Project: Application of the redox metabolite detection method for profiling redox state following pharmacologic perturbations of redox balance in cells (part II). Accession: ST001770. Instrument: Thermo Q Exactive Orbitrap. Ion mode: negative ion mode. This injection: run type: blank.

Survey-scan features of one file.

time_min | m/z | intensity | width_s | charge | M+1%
9.27 | 170.082 | 2.3e4 | 35 | - | -
9.27 | 220.937 | 1.8e4 | 13 | - | -
9.27 | 410.825 | 1.5e4 | 24 | - | -
9.27 | 378.888 | 1.4e4 | 17 | - | -
9.30 | 208.935 | 2.8e4 | 17 | - | -
9.30 | 199.134 | 2.5e4 | 22 | - | -
9.30 | 174.954 | 2.5e4 | 35 | - | -
9.30 | 306.918 | 2.2e4 | 11 | - | -
9.30 | 151.077 | 2.2e4 | 31 | - | -
9.30 | 347.878 | 2.1e4 | 7 | - | -
9.30 | 213.143 | 2.1e4 | 13 | - | -
9.30 | 223.077 | 2.0e4 | 9 | - | -
9.30 | 136.040 | 2.0e4 | 11 | - | -
9.30 | 298.157 | 1.8e4 | 13 | - | -
9.30 | 490.874 | 1.8e4 | 11 | - | -
9.30 | 135.012 | 1.8e4 | 9 | - | -
9.30 | 261.132 | 1.7e4 | 11 | - | -
9.30 | 249.997 | 1.7e4 | 26 | - | -
9.30 | 245.039 | 1.6e4 | 20 | - | -
9.30 | 376.861 | 1.6e4 | 7 | - | -
9.30 | 440.008 | 1.6e4 | 9 | - | -
9.30 | 339.871 | 1.5e4 | 7 | - | -
9.30 | 260.929 | 1.5e4 | 15 | - | -
9.34 | 224.083 | 3.5e4 | 8 | - | -
9.34 | 194.940 | 3.1e4 | 26 | - | -
9.34 | 258.921 | 3.1e4 | 21 | - | -
9.34 | 250.948 | 3.1e4 | 9 | - | -
9.34 | 134.973 | 2.7e4 | 24 | - | -
9.34 | 281.907 | 2.0e4 | 9 | - | -
9.34 | 328.169 | 1.8e4 | 24 | - | -
9.34 | 150.938 | 1.7e4 | 17 | - | -
9.34 | 235.182 | 1.6e4 | 6 | - | -
9.34 | 86.025 | 1.5e4 | 13 | - | -
9.37 | 406.903 | 3.5e4 | 15 | - | -
9.37 | 139.938 | 2.8e4 | 31 | - | -
9.37 | 100.973 | 2.5e4 | 11 | - | -
9.37 | 298.914 | 2.3e4 | 29 | - | -
9.37 | 264.928 | 2.1e4 | 15 | - | -
9.37 | 500.813 | 2.0e4 | 7 | - | -
9.37 | 77.040 | 1.9e4 | 11 | - | -
9.37 | 267.233 | 1.7e4 | 9 | - | -
9.37 | 225.150 | 1.6e4 | 4 | - | -
9.37 | 177.129 | 1.6e4 | 13 | - | -
9.37 | 269.212 | 1.6e4 | 9 | - | -
9.41 | 137.025 | 3.4e4 | 74 | - | -
9.41 | 143.035 | 3.1e4 | 39 | - | -
9.41 | 134.982 | 2.2e4 | 28 | - | -
9.41 | 172.971 | 2.2e4 | 11 | - | -
9.41 | 156.955 | 2.1e4 | 13 | - | -
9.41 | 282.903 | 1.8e4 | 6 | - | -
9.41 | 125.025 | 1.8e4 | 15 | - | -
9.41 | 464.991 | 1.8e4 | 20 | - | -
9.41 | 221.183 | 1.6e4 | 11 | - | -
9.41 | 242.104 | 1.6e4 | 7 | - | -
9.41 | 313.931 | 1.6e4 | 4 | - | -
9.41 | 227.129 | 1.5e4 | 28 | - | -
9.41 | 163.077 | 1.5e4 | 9 | - | -
9.45 | 141.056 | 2.6e4 | 9 | - | -
9.45 | 155.071 | 2.5e4 | 17 | - | -
9.45 | 88.041 | 2.4e4 | 15 | - | -
9.45 | 116.072 | 2.0e4 | 11 | - | -
9.45 | 264.037 | 2.0e4 | 12 | - | -
9.45 | 239.129 | 1.9e4 | 9 | - | -
9.45 | 127.897 | 1.8e4 | 9 | - | -
9.45 | 360.889 | 1.8e4 | 10 | - | -
9.48 | 312.915 | 3.2e4 | 13 | - | -
9.48 | 250.037 | 2.5e4 | 6 | - | -
9.48 | 111.045 | 2.5e4 | 17 | - | -
9.48 | 207.103 | 2.3e4 | 9 | - | -
9.48 | 96.985 | 2.1e4 | 31 | - | -
9.48 | 239.923 | 2.0e4 | 7 | - | -
9.48 | 159.103 | 1.7e4 | 11 | - | -
9.48 | 254.919 | 1.7e4 | 20 | - | -
9.52 | 224.083 | 3.4e4 | 11 | - | -
9.52 | 183.031 | 2.0e4 | 9 | - | -
9.52 | 275.013 | 1.9e4 | 9 | - | -
9.52 | 346.888 | 1.7e4 | 13 | - | -
9.52 | 251.166 | 1.5e4 | 7 | - | -
9.56 | 138.942 | 3.3e4 | 26 | - | -
9.56 | 353.877 | 2.4e4 | 8 | - | -
9.56 | 310.964 | 2.4e4 | 15 | - | -
9.56 | 190.975 | 1.9e4 | 11 | - | -
9.56 | 287.924 | 1.6e4 | 4 | - | -
9.56 | 309.175 | 1.6e4 | 7 | - | -
9.59 | 428.826 | 2.8e4 | 7 | - | -
9.59 | 347.878 | 2.8e4 | 7 | - | -
9.59 | 333.880 | 2.7e4 | 11 | - | -
9.59 | 199.134 | 2.2e4 | 39 | - | -
9.59 | 125.061 | 2.2e4 | 20 | - | -
9.59 | 327.181 | 2.0e4 | 24 | - | -
9.59 | 156.067 | 1.9e4 | 9 | - | -
9.59 | 250.153 | 1.7e4 | 9 | - | -
9.59 | 119.035 | 1.6e4 | 13 | - | -
9.63 | 194.082 | 3.0e4 | 103 | - | -
9.63 | 80.012 | 3.0e4 | 31 | - | -
9.63 | 344.854 | 3.0e4 | 6 | - | -
9.63 | 199.098 | 2.8e4 | 52 | - | -
9.63 | 348.875 | 2.8e4 | 8 | - | -
9.63 | 201.077 | 2.4e4 | 28 | - | -
9.63 | 131.071 | 2.4e4 | 9 | - | -
9.63 | 251.166 | 2.3e4 | 4 | - | -
9.63 | 314.900 | 2.2e4 | 13 | - | -
9.63 | 93.019 | 2.1e4 | 13 | - | -
9.63 | 72.993 | 2.1e4 | 20 | - | -
9.63 | 417.976 | 2.1e4 | 9 | - | -
9.63 | 248.922 | 2.1e4 | 15 | - | -
9.63 | 223.077 | 1.9e4 | 18 | - | -
9.63 | 123.045 | 1.9e4 | 15 | - | -
9.63 | 282.904 | 1.9e4 | 9 | - | -
9.63 | 122.036 | 1.8e4 | 17 | - | -
9.63 | 189.077 | 1.7e4 | 9 | - | -
9.63 | 378.888 | 1.6e4 | 9 | - | -
9.63 | 172.970 | 1.5e4 | 9 | - | -
9.63 | 222.930 | 1.5e4 | 10 | - | -
9.67 | 370.893 | 3.5e4 | 114 | - | -
9.67 | 259.920 | 3.4e4 | 9 | - | -
9.67 | 320.897 | 3.3e4 | 10 | - | -
9.67 | 244.992 | 2.6e4 | 33 | - | -
9.67 | 312.914 | 2.6e4 | 10 | - | -
9.67 | 330.872 | 2.3e4 | 7 | - | -
9.67 | 309.893 | 2.0e4 | 10 | - | -
9.67 | 440.861 | 1.8e4 | 7 | - | -
9.67 | 419.867 | 1.6e4 | 4 | - | -
9.67 | 500.816 | 1.4e4 | 24 | - | -
9.70 | 255.901 | 2.4e4 | 7 | - | -
9.70 | 265.164 | 1.6e4 | 7 | - | -
9.70 | 169.135 | 1.4e4 | 15 | - | -
9.72 | 350.957 | 1.7e4 | 45 | - | -
9.74 | 143.035 | 2.7e4 | 13 | - | -
9.74 | 183.032 | 2.6e4 | 11 | - | -
9.74 | 264.900 | 2.2e4 | 31 | - | -
9.74 | 268.918 | 2.1e4 | 7 | - | -
9.74 | 127.040 | 2.1e4 | 13 | - | -
9.74 | 150.002 | 2.0e4 | 9 | - | -
9.74 | 414.847 | 1.9e4 | 17 | - | -
9.74 | 411.959 | 1.8e4 | 15 | - | -
9.74 | 153.092 | 1.8e4 | 11 | - | -
9.74 | 262.153 | 1.7e4 | 7 | - | -
9.77 | 284.268 | 3.1e4 | 6 | - | -
9.77 | 292.905 | 2.7e4 | 9 | - | -
9.77 | 139.938 | 2.3e4 | 26 | - | -
9.77 | 258.891 | 2.0e4 | 9 | - | -
9.77 | 134.865 | 2.0e4 | 9 | - | -
9.77 | 274.922 | 1.6e4 | 4 | - | -
9.77 | 298.904 | 1.5e4 | 17 | - | -
9.77 | 298.047 | 1.4e4 | 24 | - | -
9.81 | 136.041 | 2.7e4 | 44 | - | -
9.81 | 342.880 | 2.7e4 | 7 | - | -
9.81 | 103.040 | 2.5e4 | 50 | - | -
9.81 | 120.997 | 2.5e4 | 20 | - | -
9.81 | 256.947 | 2.4e4 | 10 | - | -
9.81 | 314.881 | 2.2e4 | 9 | - | -
9.81 | 312.914 | 2.2e4 | 7 | - | -
9.81 | 116.072 | 2.1e4 | 13 | - | -
9.81 | 242.104 | 2.0e4 | 13 | - | -
9.81 | 416.842 | 2.0e4 | 7 | - | -
9.81 | 127.897 | 2.0e4 | 11 | - | -
9.81 | 251.165 | 1.6e4 | 7 | - | -
9.81 | 301.905 | 1.5e4 | 15 | - | -
9.81 | 257.412 | 1.5e4 | 13 | - | -
9.85 | 291.895 | 2.4e4 | 14 | - | -
9.85 | 117.056 | 2.1e4 | 11 | - | -
9.85 | 203.929 | 2.1e4 | 11 | - | -
9.85 | 201.077 | 2.1e4 | 11 | - | -
9.85 | 166.051 | 2.1e4 | 52 | - | -
9.85 | 92.026 | 1.8e4 | 15 | - | -
9.85 | 440.861 | 1.7e4 | 13 | - | -
9.85 | 77.040 | 1.7e4 | 26 | - | -
9.85 | 699.482 | 1.6e4 | 7 | - | -
9.85 | 123.045 | 1.6e4 | 9 | - | -
9.85 | 464.992 | 1.5e4 | 9 | - | -
9.88 | 280.898 | 2.9e4 | 13 | - | -
9.88 | 155.072 | 2.5e4 | 20 | - | -
9.88 | 194.940 | 2.4e4 | 11 | - | -
9.88 | 96.009 | 2.2e4 | 31 | - | -
9.88 | 211.134 | 2.0e4 | 22 | - | -
9.88 | 159.103 | 1.8e4 | 13 | - | -
9.88 | 240.144 | 1.5e4 | 11 | - | -
9.88 | 287.924 | 1.5e4 | 7 | - | -
9.92 | 344.914 | 3.2e4 | 55 | - | -
9.92 | 460.331 | 1.9e4 | 22 | - | -
9.92 | 264.038 | 1.5e4 | 7 | - | -
9.92 | 322.863 | 1.4e4 | 13 | - | -
9.96 | 281.907 | 3.0e4 | 9 | - | -
9.96 | 264.928 | 2.1e4 | 17 | - | -
9.96 | 107.934 | 2.1e4 | 20 | - | -
9.96 | 72.993 | 1.9e4 | 15 | - | -
9.96 | 378.888 | 1.7e4 | 15 | - | -
9.96 | 112.986 | 1.7e4 | 9 | - | -
9.96 | 410.825 | 1.6e4 | 12 | - | -
9.96 | 293.196 | 1.4e4 | 5 | - | -
9.99 | 223.925 | 2.3e4 | 12 | - | -
9.99 | 305.922 | 2.1e4 | 35 | - | -
9.99 | 265.910 | 2.0e4 | 7 | - | -
9.99 | 339.871 | 1.9e4 | 13 | - | -
9.99 | 309.893 | 1.7e4 | 33 | - | -
9.99 | 321.901 | 1.7e4 | 7 | - | -
9.99 | 298.904 | 1.5e4 | 7 | - | -
10.03 | 114.020 | 2.9e4 | 61 | - | -
10.03 | 125.900 | 2.9e4 | 11 | - | -
